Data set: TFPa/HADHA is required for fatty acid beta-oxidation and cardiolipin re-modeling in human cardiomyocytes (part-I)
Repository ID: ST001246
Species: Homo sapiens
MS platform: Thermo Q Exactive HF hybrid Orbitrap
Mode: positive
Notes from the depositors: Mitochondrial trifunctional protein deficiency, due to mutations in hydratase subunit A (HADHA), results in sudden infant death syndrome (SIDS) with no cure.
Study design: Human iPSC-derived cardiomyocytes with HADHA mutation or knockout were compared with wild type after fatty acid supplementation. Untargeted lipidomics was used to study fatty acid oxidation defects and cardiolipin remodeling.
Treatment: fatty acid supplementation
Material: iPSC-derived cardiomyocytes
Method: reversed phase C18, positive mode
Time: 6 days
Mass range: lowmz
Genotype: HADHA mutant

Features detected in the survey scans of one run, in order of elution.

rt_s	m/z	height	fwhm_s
397	877.6383	2.6e5	4
397	867.6080	1.6e5	2
398	838.6298	8.7e5	3
398	641.5113	6.8e5	3
398	624.6408	4.0e5	4
398	644.5610	3.4e5	4
398	839.7008	3.3e5	5
398	754.5713	1.8e5	3
398	666.6874	7.4e5	3
398	649.5169	5.0e5	4
398	778.5723	4.8e5	5
398	601.5644	4.2e5	4
398	846.6263	2.7e5	5
398	800.5544	2.4e5	4
398	198.1768	2.9e5	9
399	129.1022	6.0e5	37
399	825.6570	5.9e5	4
399	551.5138	3.4e5	3
399	492.4406	3.0e5	3
400	279.1523	3.7e5	5
400	130.1647	2.1e5	12
400	569.4332	1.8e6	3
400	667.5274	1.4e6	5
400	842.6639	1.3e6	4
400	632.5978	1.3e6	4
400	824.6527	1.2e6	4
400	618.5822	1.1e6	4
400	662.5719	1.0e6	5
400	419.3519	9.3e5	3
400	531.4770	7.0e5	4
400	575.5148	6.4e5	4
400	826.6664	5.4e5	5
400	604.5666	4.3e5	5
400	693.5432	3.8e5	5
400	704.6165	3.7e5	4
400	137.1233	3.5e5	4
400	682.6346	2.9e5	4
400	590.5511	2.8e5	4
400	688.5877	2.7e5	5
400	137.1266	2.6e5	3
400	537.3950	2.2e5	9
400	690.6037	2.1e5	4
400	788.6161	2.0e5	3
400	678.6010	1.7e5	4
400	371.3157	1.5e5	3
401	216.9228	4.1e5	12
401	435.3218	2.5e5	10
401	196.1801	1.6e5	8
401	130.1622	4.3e5	3
402	338.3419	1.6e5	5
402	429.2404	2.1e5	4
402	303.1471	1.8e5	6
402	153.1387	1.6e5	8
403	1160.0032	3.4e5	3
403	579.2929	2.1e5	6
403	607.4702	4.8e5	4
403	551.5038	2.5e5	4
403	615.5747	2.4e5	3
403	196.1591	2.0e5	19
403	149.0165	1.9e5	12
403	656.6192	1.9e5	6
403	691.4195	1.8e5	3
403	130.1534	1.7e5	3
403	210.3149	1.6e5	6
403	649.4549	1.6e5	3
404	651.5323	3.6e5	3
405	666.6874	1.3e6	5
405	601.5643	8.1e5	3
405	624.6408	7.8e5	4
405	1186.0184	3.0e5	2
405	326.2234	1.9e5	5
405	805.5910	1.7e5	3
405	680.7032	4.6e5	4
405	675.4707	2.2e5	4
405	196.1608	2.1e5	3
405	214.0343	2.0e5	8
406	288.9220	2.2e5	12
406	895.6627	1.6e5	3
406	633.4858	6.9e5	5
406	313.2737	5.9e5	6
406	124.0870	3.6e5	29
406	279.1411	2.4e5	29
406	668.6176	2.2e5	3
407	815.6999	1.1e6	4
407	758.2220	1.0e6	4
407	683.5014	8.2e5	3
407	577.5185	7.9e5	4
407	696.6507	5.9e5	4
407	339.2895	5.3e5	7
407	826.6685	5.3e5	5
407	682.6346	5.1e5	4
407	685.4999	3.7e5	4
407	341.3052	3.0e5	3
407	595.5297	2.4e5	4
407	868.6791	2.3e5	5
407	140.0682	2.2e5	2
407	718.6341	1.6e5	3
407	746.6658	3.9e5	3
407	689.5867	3.3e5	4
407	837.6812	2.4e5	4
408	129.1023	6.3e5	20
408	693.5429	5.3e5	4
408	732.6502	4.3e5	3
408	688.5874	4.0e5	4
408	214.0706	2.6e5	12
408	645.5437	2.5e5	3
408	279.1773	1.9e5	5
408	735.5153	1.7e5	2
408	818.5645	1.5e5	2
408	774.6008	8.8e5	6
408	552.5715	5.3e5	4
408	796.5827	3.9e5	3
408	684.5048	3.6e5	5
408	789.6847	2.7e5	6
408	214.0343	2.1e5	4
408	214.1087	1.8e5	8
408	353.2519	1.6e5	15
409	214.1018	9.7e5	31
409	810.6824	4.8e5	5
409	196.1798	2.0e5	6
410	214.1466	2.4e5	4
410	130.1533	2.0e5	7
410	214.0302	1.9e5	3
410	210.3291	1.7e5	2
410	811.6870	2.4e5	5
410	722.6661	2.3e5	4
410	279.1453	2.2e5	28
410	217.9520	1.6e5	2
411	832.6640	1.6e6	4
411	659.5017	5.4e5	4
411	603.5354	3.1e5	4
411	708.6507	2.5e5	4
411	602.5871	1.7e5	3
411	616.5639	1.6e6	4
411	806.6481	1.4e6	4
411	666.6041	1.3e6	4
411	576.5715	7.9e5	4
411	620.5975	5.7e5	4
411	784.6655	4.6e5	4
411	681.6866	3.8e5	3
411	493.4083	3.0e5	26
411	800.6160	2.4e5	6
411	665.5831	2.1e5	4
411	368.2702	1.6e5	8
412	371.2404	3.3e5	19
412	532.4395	2.2e5	17
412	826.5701	9.7e5	5
412	665.6917	2.5e5	5
412	785.6171	2.3e5	3
412	884.5285	2.3e5	4
412	560.4710	1.6e5	3
413	578.5872	1.0e6	4
413	437.3456	5.9e5	27
413	827.7008	2.5e5	4
413	480.3958	1.6e5	9
414	196.1803	1.7e5	3
414	823.6664	2.5e5	4
414	600.5689	2.1e5	4
415	801.6861	9.7e5	5
415	125.1074	4.0e5	48
415	733.7182	2.5e5	4
415	800.6528	2.1e5	5
415	153.1387	1.8e5	14
415	751.5618	1.6e5	4
416	646.6135	1.8e6	4
416	149.0164	1.7e5	6
416	628.6028	5.1e5	4
416	130.1534	2.0e5	8
416	664.5878	2.3e5	6
416	278.8935	1.8e5	12
417	642.5797	6.4e5	4
417	620.5978	5.5e5	5
417	602.5870	1.5e5	3
418	785.6252	3.3e5	4
418	214.1087	2.4e5	3
418	806.6030	2.0e5	4
418	130.1535	1.7e5	7
418	214.9532	1.8e5	5
418	213.2316	1.7e5	3
419	196.1795	1.7e5	4
420	325.2204	1.6e6	161
420	303.1471	2.4e5	11
420	279.1772	2.2e5	11
420	691.4182	2.0e5	11
420	178.0951	1.9e5	2
420	802.6681	1.8e5	5
420	149.0165	1.7e5	3
420	217.9696	1.6e5	10
420	259.1473	2.8e5	11
420	158.9641	2.2e5	18
422	196.1802	1.7e5	8
422	132.1383	6.2e5	54
422	429.2403	3.0e5	10
422	342.1680	1.7e5	3
423	288.9220	2.6e5	16
423	214.0316	1.7e5	9
423	196.1594	2.1e5	16
423	149.0165	1.6e5	7
424	669.5433	1.5e6	5
424	216.9227	6.8e5	18
